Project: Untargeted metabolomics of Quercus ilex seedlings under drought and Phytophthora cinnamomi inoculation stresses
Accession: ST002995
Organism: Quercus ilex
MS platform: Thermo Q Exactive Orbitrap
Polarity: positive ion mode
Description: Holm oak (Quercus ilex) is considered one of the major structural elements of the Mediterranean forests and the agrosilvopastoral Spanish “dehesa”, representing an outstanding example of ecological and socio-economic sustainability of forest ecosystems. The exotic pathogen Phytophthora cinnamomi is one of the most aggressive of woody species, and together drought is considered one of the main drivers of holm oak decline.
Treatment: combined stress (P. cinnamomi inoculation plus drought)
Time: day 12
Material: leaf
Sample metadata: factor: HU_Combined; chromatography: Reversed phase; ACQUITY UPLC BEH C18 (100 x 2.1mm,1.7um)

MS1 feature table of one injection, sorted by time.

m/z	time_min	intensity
227.1249	4.22	4.9e6
565.1883	4.23	4.9e6
163.0751	4.24	3.6e6
363.1432	4.24	3.5e6
487.2013	4.24	3.3e6
131.0489	4.24	2.0e6
346.1279	4.24	1.4e6
519.2041	4.25	6.5e6
134.9962	4.25	4.1e6
237.0729	4.25	3.5e6
514.2486	4.25	2.2e6
323.1961	4.26	2.3e6
463.1566	4.26	2.0e6
331.1358	4.26	2.5e6
225.1093	4.26	2.2e6
227.0910	4.26	2.2e6
449.1622	4.26	1.7e6
386.1592	4.27	3.8e6
125.0387	4.27	3.2e6
358.1490	4.27	2.6e6
136.9893	4.27	1.8e6
193.0830	4.27	2.5e6
313.0678	4.27	2.4e6
409.1098	4.27	2.1e6
404.1546	4.27	1.4e6
521.1833	4.28	4.8e6
387.1281	4.28	2.9e6
425.1410	4.28	1.8e6
389.1778	4.28	1.6e6
378.1177	4.28	1.7e6
209.1533	4.29	5.5e6
317.1203	4.29	4.0e6
171.0986	4.29	2.9e6
267.1562	4.29	1.7e6
411.1256	4.29	1.7e6
185.1170	4.29	7.6e6
453.1359	4.29	4.6e6
223.0936	4.29	4.5e6
167.1064	4.29	2.7e6
391.1568	4.29	1.9e6
165.0907	4.29	1.7e6
209.0807	4.29	1.6e6
225.1481	4.29	1.5e6
382.2065	4.29	1.4e6
181.0857	4.29	1.4e6
439.1220	4.30	3.0e6
305.1015	4.30	2.5e6
199.0599	4.31	5.0e6
366.2358	4.31	1.5e6
195.0987	4.31	1.4e6
370.1702	4.32	7.9e6
335.1331	4.32	2.4e6
145.0856	4.32	2.1e6
349.1487	4.32	1.9e6
124.0755	4.32	1.5e6
565.1882	4.32	2.7e6
523.2353	4.32	1.8e6
363.1432	4.32	1.8e6
165.0544	4.33	2.8e6
291.0471	4.33	2.1e6
286.0917	4.33	1.9e6
521.1832	4.34	5.3e6
473.1047	4.34	3.3e6
334.1393	4.34	2.6e6
289.0704	4.34	1.4e7
271.0596	4.34	2.8e6
199.0964	4.34	2.5e6
339.1658	4.34	2.2e6
179.0699	4.34	2.2e6
471.0187	4.34	2.1e6
197.0806	4.34	1.9e6
395.0943	4.34	1.6e6
221.0780	4.34	1.5e6
222.0758	4.35	8.0e6
398.2014	4.35	5.0e6
406.1102	4.35	4.8e6
457.1908	4.35	3.6e6
474.2174	4.35	3.1e6
535.2353	4.35	2.0e6
219.1223	4.35	1.8e6
403.1568	4.36	7.9e6
439.1803	4.36	1.5e6
511.1777	4.37	3.0e6
193.1221	4.37	8.4e6
223.1325	4.37	7.0e6
449.1622	4.37	6.9e6
205.1220	4.37	6.6e6
153.1271	4.37	4.0e6
263.1250	4.37	3.4e6
349.1828	4.37	2.3e6
211.1299	4.37	2.2e6
177.0543	4.37	1.5e6
203.0675	4.38	6.4e6
201.0519	4.38	4.0e6
339.1069	4.38	3.7e6
347.1307	4.38	3.6e6
227.1248	4.38	3.4e6
147.0438	4.38	3.0e6
361.0888	4.38	1.9e6
187.1325	4.38	1.7e6
344.2274	4.38	1.6e6
123.0438	4.39	1.1e7
163.0750	4.39	5.5e6
387.1618	4.39	2.3e6
374.1592	4.39	2.0e6
454.1852	4.39	1.9e6
198.1122	4.39	1.7e6
153.0543	4.39	6.1e6
275.0909	4.39	4.5e6
493.1596	4.39	2.2e6
371.1668	4.39	1.6e6
134.9962	4.40	4.2e6
441.1723	4.40	3.4e6
165.0907	4.40	2.5e6
231.1124	4.40	2.5e6
470.3693	4.40	2.3e6
521.1832	4.41	7.5e6
223.0937	4.41	7.0e6
249.0729	4.42	6.0e6
169.0856	4.42	3.6e6
201.1118	4.42	2.2e6
493.2246	4.42	3.5e6
195.0986	4.42	1.5e6
322.1732	4.43	2.0e6
129.0907	4.43	1.9e6
375.1620	4.43	1.7e6
309.1415	4.43	1.9e6
233.0780	4.44	3.7e6
133.0645	4.44	2.3e6
329.1201	4.45	4.8e6
129.0543	4.45	3.6e6
289.1277	4.45	3.5e6
307.1382	4.45	3.5e6
175.0750	4.45	3.1e6
403.1568	4.45	2.4e6
107.0489	4.45	2.4e6
323.1095	4.45	2.3e6
211.0963	4.45	2.0e6
301.1277	4.45	1.5e6
137.0595	4.45	7.6e6
258.1332	4.45	1.9e6
134.9962	4.46	4.2e6
225.1092	4.46	3.9e6
171.1012	4.46	3.4e6
147.0438	4.46	5.0e6
209.1144	4.46	4.4e6
339.1068	4.46	2.6e6
438.1022	4.46	2.3e6
408.1282	4.47	3.5e6
605.2194	4.47	2.2e6
293.1467	4.47	2.1e6
209.0806	4.47	1.5e6
249.1117	4.47	5.9e6
425.1410	4.47	3.2e6
155.1064	4.47	1.6e6
420.1858	4.47	1.5e6
379.1357	4.47	1.4e6
295.0784	4.48	2.0e6
438.1386	4.48	1.4e6
227.1249	4.48	6.3e6
432.1646	4.48	4.0e6
187.1325	4.48	2.4e6
411.1254	4.48	2.3e6
169.0492	4.48	1.8e6
193.0857	4.49	2.5e6
317.1015	4.49	2.1e6
374.1800	4.49	4.2e6
467.1516	4.49	2.9e6
515.1863	4.49	2.2e6
374.1226	4.49	1.8e6
211.1300	4.50	2.6e6
374.1595	4.50	2.6e6
427.1931	4.50	1.4e6
409.1111	4.51	1.5e6
373.1827	4.51	1.6e6
371.1665	4.52	3.4e6
219.1012	4.53	2.6e6
387.1617	4.53	1.7e6
605.2195	4.53	4.1e6
370.1702	4.53	4.0e6
600.2641	4.53	2.7e6
267.1223	4.53	2.1e6
398.2014	4.53	1.6e6
335.1330	4.54	2.9e6
145.0856	4.54	2.1e6
349.1487	4.54	1.7e6
265.1406	4.54	2.2e6
408.1282	4.55	3.5e6
249.0642	4.55	1.9e6
293.0991	4.55	1.6e6
471.2065	4.55	4.6e6
121.1009	4.55	3.1e6
165.0907	4.55	3.0e6
217.0380	4.55	2.7e6
155.0675	4.55	2.6e6
205.0831	4.55	2.3e6
167.1064	4.56	5.1e6
225.1092	4.56	4.6e6
408.1792	4.56	4.2e6
185.1169	4.56	3.2e6
207.0987	4.56	2.1e6
139.1115	4.56	1.8e6
133.0645	4.56	1.8e6
521.1832	4.56	4.0e6
563.1539	4.56	2.1e6
195.0987	4.57	1.9e6
209.1145	4.58	6.9e6
507.2404	4.58	1.7e6
211.1301	4.59	7.0e6
362.2408	4.59	2.1e6
153.1271	4.59	8.4e6
389.1775	4.59	1.8e6
219.1012	4.60	6.3e6
549.1934	4.60	4.4e6
469.1672	4.60	2.9e6
449.1622	4.60	2.8e6
427.1565	4.60	3.4e6
169.1220	4.60	3.2e6
153.0907	4.60	1.5e6
187.1325	4.61	8.0e6
523.1989	4.61	3.0e6
171.1013	4.61	2.5e6
250.2008	4.61	1.6e6
203.1274	4.61	1.6e6
402.1652	4.61	4.7e6
302.1958	4.62	1.3e7
769.0871	4.62	1.6e6
165.0907	4.63	9.5e6
137.0595	4.63	8.1e6
274.1645	4.63	4.0e6
183.1013	4.63	3.8e6
133.0645	4.63	3.2e6
164.9842	4.63	3.0e6
535.2507	4.63	2.1e6
289.0814	4.63	5.2e6
123.0438	4.63	2.1e6
271.0708	4.63	2.0e6
213.1118	4.65	5.7e6
226.1586	4.65	5.0e6
151.1115	4.65	4.4e6
215.1249	4.65	2.2e6
258.1696	4.65	2.0e6
407.2621	4.65	1.6e6
209.1145	4.65	1.1e7
235.0936	4.65	2.0e6
133.1009	4.65	2.0e6
126.0911	4.66	5.3e6
408.1792	4.66	5.2e6
173.0285	4.66	5.1e6
505.1881	4.66	2.7e6
467.1515	4.66	7.4e6
449.1621	4.66	3.1e6
228.1283	4.66	1.6e6
223.0936	4.67	3.6e6
277.1042	4.67	2.8e6
565.1884	4.67	4.0e6
363.1431	4.67	3.4e6
563.1726	4.67	2.4e6
362.1227	4.67	2.0e6
183.0649	4.68	7.0e6
163.0750	4.68	5.1e6
131.0489	4.68	3.3e6
393.2087	4.68	2.6e6
394.2305	4.68	2.1e6
388.2533	4.68	1.9e6
121.1009	4.69	4.5e6
129.0543	4.69	3.3e6
149.0958	4.69	2.6e6
273.1327	4.69	2.4e6
295.1147	4.69	2.4e6
139.1115	4.69	2.3e6
287.0798	4.69	1.6e6
374.1227	4.69	1.4e6
248.1852	4.69	5.2e6
107.0853	4.69	4.8e6
549.1934	4.69	2.8e6
195.0986	4.69	2.8e6
125.0958	4.69	2.7e6
207.0987	4.69	2.4e6
155.1063	4.69	1.7e6
220.1539	4.69	1.4e6
377.1449	4.70	2.1e6
415.0991	4.70	1.5e6
231.0648	4.70	8.0e6
305.1354	4.70	2.8e6
300.1801	4.70	2.6e6
265.1430	4.71	1.2e7
358.1489	4.71	2.6e6
267.1561	4.71	2.6e6
193.0492	4.71	2.0e6
410.2617	4.71	1.7e6
356.2537	4.71	1.7e6
378.2356	4.71	1.5e6
287.1484	4.71	9.0e6
147.0438	4.71	8.8e6
215.1248	4.71	1.7e6
221.1532	4.72	1.3e7
153.1271	4.72	8.7e6
387.2006	4.72	7.1e6
404.2272	4.72	7.1e6
123.1165	4.72	6.0e6
307.1382	4.72	4.3e6
239.1637	4.72	4.3e6
147.1165	4.72	3.9e6
213.0774	4.72	2.8e6
633.1075	4.72	2.4e6
171.1164	4.72	2.1e6
183.1014	4.72	2.0e6
369.1901	4.72	1.8e6
440.1120	4.72	1.7e6
406.1742	4.72	1.4e6
119.0853	4.72	1.4e6
463.1778	4.73	1.1e7
303.0130	4.73	9.1e6
211.1300	4.73	6.6e6
449.1621	4.73	6.6e6
329.1200	4.73	5.1e6
194.1172	4.73	3.2e6
465.0653	4.73	3.2e6
205.0830	4.73	2.9e6
432.2584	4.73	2.8e6
145.1009	4.73	2.6e6
203.1274	4.73	2.0e6
425.1410	4.73	2.1e6
385.1598	4.74	3.1e6
390.1152	4.74	6.7e6
206.0809	4.74	4.4e6
223.0962	4.75	2.8e6
199.0598	4.75	1.5e6
263.0885	4.75	4.6e6
241.1066	4.75	1.7e6
507.2403	4.76	4.3e6
467.1515	4.76	3.2e6
507.2040	4.76	1.5e6
134.9962	4.76	4.4e6
163.0386	4.76	2.8e6
401.1587	4.77	2.9e6
325.0888	4.77	2.6e6
375.1619	4.77	2.4e6
409.1098	4.77	3.4e6
315.0705	4.77	2.2e6
475.1202	4.77	1.6e6
407.1441	4.78	2.6e6
87.0803	4.78	6.5e6
105.0333	4.79	1.3e7
179.0699	4.79	1.3e7
390.1388	4.79	8.6e6
373.1123	4.79	4.9e6
488.2329	4.79	4.6e6
471.2064	4.79	4.1e6
355.1017	4.79	4.1e6
563.1725	4.79	2.4e6
334.2218	4.79	1.8e6
241.1430	4.79	1.5e6
239.0885	4.80	2.0e6
453.1958	4.80	1.9e6
417.1724	4.80	1.3e7
412.2171	4.80	8.2e6
317.1379	4.80	3.2e6
123.0438	4.80	2.3e6
309.1175	4.80	2.1e6
213.1119	4.80	1.4e6
443.0965	4.81	5.0e6
151.1115	4.81	7.7e6
169.1220	4.81	5.1e6
123.1166	4.81	4.8e6
133.1009	4.81	3.9e6
197.1170	4.81	3.6e6
204.1592	4.81	1.8e6
232.1903	4.81	1.4e6
129.0543	4.82	4.3e6
303.0131	4.82	1.9e6
409.1827	4.83	1.3e7
195.0623	4.83	4.5e6
137.0595	4.83	3.1e6
498.3641	4.83	3.0e6
422.1074	4.83	1.5e6
155.0700	4.83	1.5e6
467.1516	4.84	8.8e6
462.1961	4.84	3.1e6
267.0859	4.84	1.4e6
427.1590	4.84	1.4e6
195.1000	4.84	1.7e6
252.0862	4.85	3.3e6
431.0965	4.85	1.9e6
274.0681	4.85	1.5e6
207.0625	4.85	1.2e7
137.0959	4.85	4.3e6
387.2006	4.85	2.8e6
272.1851	4.85	2.2e6
170.0570	4.85	1.5e6
225.1481	4.86	3.9e6
193.0857	4.87	5.9e6
463.1778	4.87	4.3e6
409.1098	4.88	5.7e6
579.2037	4.88	2.7e6
405.1726	4.88	2.4e6
369.1173	4.88	2.3e6
404.1544	4.88	4.2e6
129.0543	4.88	4.1e6
